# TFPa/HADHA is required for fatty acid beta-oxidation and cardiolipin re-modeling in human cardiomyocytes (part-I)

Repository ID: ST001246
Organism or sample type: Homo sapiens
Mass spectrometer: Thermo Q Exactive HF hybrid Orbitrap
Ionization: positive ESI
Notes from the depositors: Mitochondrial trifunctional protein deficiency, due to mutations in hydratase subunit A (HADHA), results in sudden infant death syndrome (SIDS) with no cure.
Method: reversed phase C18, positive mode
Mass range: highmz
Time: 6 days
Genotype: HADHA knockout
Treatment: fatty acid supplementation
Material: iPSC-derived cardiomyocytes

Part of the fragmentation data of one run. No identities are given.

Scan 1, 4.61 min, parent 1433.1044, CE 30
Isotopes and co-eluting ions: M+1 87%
                MZ relative abundance
-------------------------------------
          184.0733                100
           86.0964                  9
          730.5384                  7
          703.5745                  6
         1433.1075                  5
          124.9998                  4
          104.1071                  3

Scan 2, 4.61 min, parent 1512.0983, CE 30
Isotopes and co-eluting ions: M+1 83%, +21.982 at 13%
                MZ relative abundance
-------------------------------------
          184.0734                100
          756.5521                 18
           86.0964                 11
          125.0000                  6
         1512.1102                  6
          304.2273                  2

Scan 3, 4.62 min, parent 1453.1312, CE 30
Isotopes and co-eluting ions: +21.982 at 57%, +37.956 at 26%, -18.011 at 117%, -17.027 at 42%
                MZ relative abundance
-------------------------------------
          184.0734                100
          703.5767                 10
          750.5608                  9
           86.0964                  9
         1453.1174                  4
          124.9998                  3
          104.1070                  3
          304.2217                  2

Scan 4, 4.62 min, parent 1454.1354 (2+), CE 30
                MZ relative abundance
-------------------------------------
          184.0734                100
         1454.1306                 20
          725.5627                  9
           86.0966                  8
          704.5787                  7
          542.4902                  6
          703.5743                  6
          185.0772                  6
          751.5698                  6
          304.2122                  6
          750.5673                  5
          666.4755                  4
          125.0000                  3
          710.6439                  3

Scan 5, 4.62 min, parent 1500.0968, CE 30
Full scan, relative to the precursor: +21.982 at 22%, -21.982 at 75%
                MZ relative abundance
-------------------------------------
          725.5563                100
          542.4913                 74
          666.4847                 56
          184.0734                 48
           86.0965                 33
          146.9824                 17
          304.1947                  9
           80.6142                  3
          160.3739                  2
          368.9317                  2
           93.0843                  2
          158.8651                  2
          107.4576                  2

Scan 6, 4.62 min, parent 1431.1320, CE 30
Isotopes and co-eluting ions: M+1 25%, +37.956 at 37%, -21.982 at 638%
                MZ relative abundance
-------------------------------------
          726.5616                100
          727.5647                 91
          543.4976                 74
           86.0965                 66
          667.4887                 54
          146.9818                 54
          668.4877                 53
          544.4991                 52
          728.5615                 47
          542.4941                 46
          725.5600                 40
          184.0734                 34
          669.4907                 24
          666.4835                 22
          304.2230                 13
          545.4989                 10
           71.0732                  8
           87.0998                  6
          198.0882                  5
          182.0511                  4
          628.4896                  4

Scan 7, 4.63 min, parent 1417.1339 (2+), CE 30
                MZ relative abundance
-------------------------------------
          184.0735                100
          725.5597                 20
          542.4911                 17
          666.4797                 14
           86.0965                 13
          703.5673                  9
          726.5587                  7
         1406.1339                  6
          198.0887                  5
          304.1902                  3
          104.1069                  3
         1429.1210                  3
         1428.1184                  3
          125.0001                  3
          711.8683                  2
          185.0764                  2
           72.0808                  2

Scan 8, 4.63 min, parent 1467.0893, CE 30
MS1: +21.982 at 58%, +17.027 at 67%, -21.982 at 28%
                MZ relative abundance
-------------------------------------
          184.0733                100
           86.0967                 12
          542.4891                 10
          666.4811                 10
          304.2228                  9
          725.5528                  8
          185.0767                  6
          703.5739                  3
          704.5765                  3
          125.0002                  3
          146.9813                  2
          667.4902                  2
          922.2172                  2

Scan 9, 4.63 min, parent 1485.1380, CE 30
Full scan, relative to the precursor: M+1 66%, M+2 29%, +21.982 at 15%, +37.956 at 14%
                MZ relative abundance
-------------------------------------
          184.0734                100
           86.0964                 11
          782.5674                  8
          125.0001                  5
          703.5751                  5
         1485.1467                  3
          104.1069                  2
          304.2041                  2

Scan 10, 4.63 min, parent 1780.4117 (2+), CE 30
                MZ relative abundance
-------------------------------------
          725.5566                100
          542.4907                 90
          666.4826                 83
          726.5598                 43
          543.4950                 32
         1429.1333                 30
         1428.1285                 26
          667.4839                 26
           86.0965                 26
          146.9819                 16
         1430.1188                  7
          198.0882                  6
          727.5551                  6
          304.2295                  4
          542.5844                  3
           80.6141                  2
           71.0728                  2
          726.4214                  2

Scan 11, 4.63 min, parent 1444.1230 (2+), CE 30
                MZ relative abundance
-------------------------------------
          184.0734                100
          725.5535                 22
          741.5279                 19
          542.4874                 18
          304.2074                 17
           86.0963                 14
          666.4860                 12
          104.1071                  6
          726.5675                  6
          543.4925                  4
          607.8189                  4
           99.5185                  4
          778.5495                  4
          786.2184                  4
          162.0827                  3
          347.5173                  3
          198.0887                  3
          294.7391                  3

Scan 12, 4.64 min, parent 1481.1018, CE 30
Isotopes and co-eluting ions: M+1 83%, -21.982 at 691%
                MZ relative abundance
-------------------------------------
          725.5563                100
          542.4900                 62
          778.5360                 61
          666.4828                 58
          146.9818                 34
           86.0965                 29
          595.4689                 25
          184.0735                 24
         1481.0936                 16
          719.4615                 15
          198.0879                  7
          304.1927                  3
          573.4838                  3
          542.3997                  3
          304.2349                  2
           71.0730                  2

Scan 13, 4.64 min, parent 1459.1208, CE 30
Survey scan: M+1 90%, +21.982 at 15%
                MZ relative abundance
-------------------------------------
          184.0734                100
           86.0965                  9
          756.5535                  8
          703.5749                  6
          124.9999                  5
         1459.1222                  3
          104.1071                  2

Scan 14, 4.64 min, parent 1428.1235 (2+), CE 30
                MZ relative abundance
-------------------------------------
          725.5568                100
          542.4906                 80
          666.4832                 71
         1428.1243                 21
           86.0965                 19
          146.9818                 14
          198.0889                  3
          502.4963                  3
           80.6132                  2
          726.5557                  2
           71.0731                  2
           80.6192                  2

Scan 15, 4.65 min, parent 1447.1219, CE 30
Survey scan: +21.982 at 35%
                MZ relative abundance
-------------------------------------
          184.0734                100
           86.0964                 11
          744.5504                 10
          703.5732                  5
         1447.1003                  5
          124.9998                  4
          304.2183                  3
          104.1070                  3

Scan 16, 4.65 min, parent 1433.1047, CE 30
                MZ relative abundance
-------------------------------------
          184.0734                100
           86.0965                  9
          730.5383                  6
          703.5766                  5
          124.9998                  5
         1433.1108                  3
          104.1071                  2

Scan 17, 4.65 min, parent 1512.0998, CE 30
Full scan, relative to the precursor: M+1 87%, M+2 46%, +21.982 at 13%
                MZ relative abundance
-------------------------------------
          184.0734                100
          756.5552                 20
           86.0963                 12
          124.9997                  5
         1512.0820                  4
          304.2255                  4
          542.4893                  2

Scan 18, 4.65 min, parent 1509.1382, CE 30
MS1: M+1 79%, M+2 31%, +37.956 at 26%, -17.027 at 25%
                MZ relative abundance
-------------------------------------
          184.0735                100
           86.0962                 19
          725.5555                 14
          304.2042                 12
          806.5602                 12
          542.4890                  9
          146.9819                  9
          666.4799                  5
          667.4872                  4
          124.9995                  4
          703.5758                  4
          543.4980                  4
          850.2631                  3
          726.5543                  3
          727.5521                  3
         1124.9191                  3
          244.6354                  3
          304.2397                  2
          125.7534                  2
          170.8522                  2
          167.7417                  2
          405.6879                  2

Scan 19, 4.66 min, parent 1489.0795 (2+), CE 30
                MZ relative abundance
-------------------------------------
          725.5578                100
          184.0736                 96
          542.4922                 75
          666.4828                 60
           86.0965                 34
          667.4875                 27
          304.2225                 26
          726.5576                 23
          543.4943                 21
         1489.0861                 18
          185.0769                 11
          146.9818                 11
          712.2031                  8
         2675.4890                  7
          112.6569                  6
          175.9452                  5
           97.2400                  4
           78.4777                  4

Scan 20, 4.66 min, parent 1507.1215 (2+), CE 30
                MZ relative abundance
-------------------------------------
          184.0732                100
          725.5558                 96
          542.4907                 89
          666.4850                 84
          804.5479                 58
           86.0964                 46
         1507.1390                 43
          146.9823                 35
          621.4839                 30
          304.1948                 22
          304.2307                 10
          726.5695                 10
          745.4835                 10
          711.9373                  9
          667.4786                  7
          494.2489                  6
         1066.2535                  6
          223.2501                  5
          757.5524                  5
          192.8680                  5
          139.7200                  5

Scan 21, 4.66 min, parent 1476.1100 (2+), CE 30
                MZ relative abundance
-------------------------------------
          666.4858                100
          542.4943                 96
          725.5563                 94
          726.5618                 66
          543.4924                 47
          667.4794                 38
          146.9818                 37
           86.0966                 31
          304.2021                 22
          184.0728                 20
          710.6469                 15
          819.3307                 12
          773.5427                 11
           84.9000                 11
         2299.6035                 10
         1125.5649                 10
          485.1092                 10
          154.3745                 10
          430.2493                  9
          297.5152                  9
          414.6806                  9
           76.5722                  9

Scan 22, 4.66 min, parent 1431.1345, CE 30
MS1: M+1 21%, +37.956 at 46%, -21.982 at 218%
                MZ relative abundance
-------------------------------------
          726.5572                100
          543.4947                 79
          727.5568                 74
          542.4899                 65
          725.5535                 59
           86.0964                 57
          667.4879                 57
          146.9821                 54
          668.4851                 53
          304.2181                 43
          544.4949                 41
          666.4824                 40
          728.5596                 40
         1431.1436                 20
          669.4969                 11
          545.5009                 11
          184.0741                 10
          554.3519                  9
          479.0089                  9
          236.2998                  8

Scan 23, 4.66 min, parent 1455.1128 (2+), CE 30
                MZ relative abundance
-------------------------------------
          725.5576                100
          184.0734                 91
          542.4904                 88
          666.4816                 81
           86.0965                 37
          304.2096                 30
          752.5201                 25
          146.9817                 24
          726.5563                 23
          667.4924                 10
          712.0955                  9
          543.4872                  8
          569.4555                  7
          344.9899                  6
         2193.2742                  6
          106.7627                  5
          206.8752                  5
          778.5350                  5
           83.5149                  5
           85.0310                  5
           92.0392                  5
          114.0242                  5

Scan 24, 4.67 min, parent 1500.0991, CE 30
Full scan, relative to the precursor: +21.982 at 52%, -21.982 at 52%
                MZ relative abundance
-------------------------------------
          725.5574                100
          184.0735                 69
          542.4915                 62
          666.4866                 60
           86.0964                 23
          304.1929                 13
          146.9819                  9
          125.2776                  6
          183.1061                  6
          678.7372                  6
          100.5985                  6
          259.6875                  6
          544.9423                  5
          173.0832                  5
          179.9228                  5

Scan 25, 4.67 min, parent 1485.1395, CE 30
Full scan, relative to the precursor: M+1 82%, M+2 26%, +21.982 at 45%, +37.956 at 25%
                MZ relative abundance
-------------------------------------
          184.0734                100
          782.5710                 11
           86.0965                 10
          703.5733                  6
          125.0000                  5
          304.2160                  4
          725.5508                  3

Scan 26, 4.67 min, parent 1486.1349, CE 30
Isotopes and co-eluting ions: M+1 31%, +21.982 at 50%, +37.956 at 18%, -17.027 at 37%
                MZ relative abundance
-------------------------------------
          184.0734                100
           86.0965                 10
          185.0766                  6
          542.4896                  6
          725.5593                  6
          666.4833                  5
         1486.1141                  5
          124.9998                  5
          783.5618                  4
          304.1965                  4

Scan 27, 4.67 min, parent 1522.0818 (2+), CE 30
                MZ relative abundance
-------------------------------------
          184.0732                100
          542.4879                 91
          725.5569                 78
          666.4816                 53
          304.2235                 48
           86.0963                 20
          710.6669                 17
          146.9821                 14
          962.0316                 13
          702.4334                 11
          162.3609                 11
          396.2813                 10
          617.4345                 10
           74.0331                 10
          138.5973                  9
          608.8257                  9
           77.1291                  9
           74.2448                  8

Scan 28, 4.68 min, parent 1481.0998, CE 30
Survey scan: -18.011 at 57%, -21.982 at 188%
                MZ relative abundance
-------------------------------------
          725.5596                100
          542.4900                 90
          184.0734                 87
          666.4824                 74
           86.0967                 67
          778.5284                 56
          304.2096                 56
          146.9814                 45
          595.4694                 20
          711.4275                 16
          719.4705                 15
          278.2764                 10
         1137.8632                 10

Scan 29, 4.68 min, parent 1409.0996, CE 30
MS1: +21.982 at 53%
                MZ relative abundance
-------------------------------------
          184.0734                100
           86.0964                  8
          703.5760                  7
          706.5387                  6
         1409.1127                  5
          125.0001                  4
          304.2171                  3

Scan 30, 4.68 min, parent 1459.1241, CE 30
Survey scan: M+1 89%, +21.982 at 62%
                MZ relative abundance
-------------------------------------
          184.0733                100
           86.0964                 14
          756.5545                 11
          304.2236                  7
          703.5729                  5
          146.9814                  5
          125.0003                  4
          711.7870                  4
          725.5494                  3
          770.4510                  3
          517.9732                  3
          579.8568                  3
          768.5999                  3
          100.8845                  3
          211.1068                  2
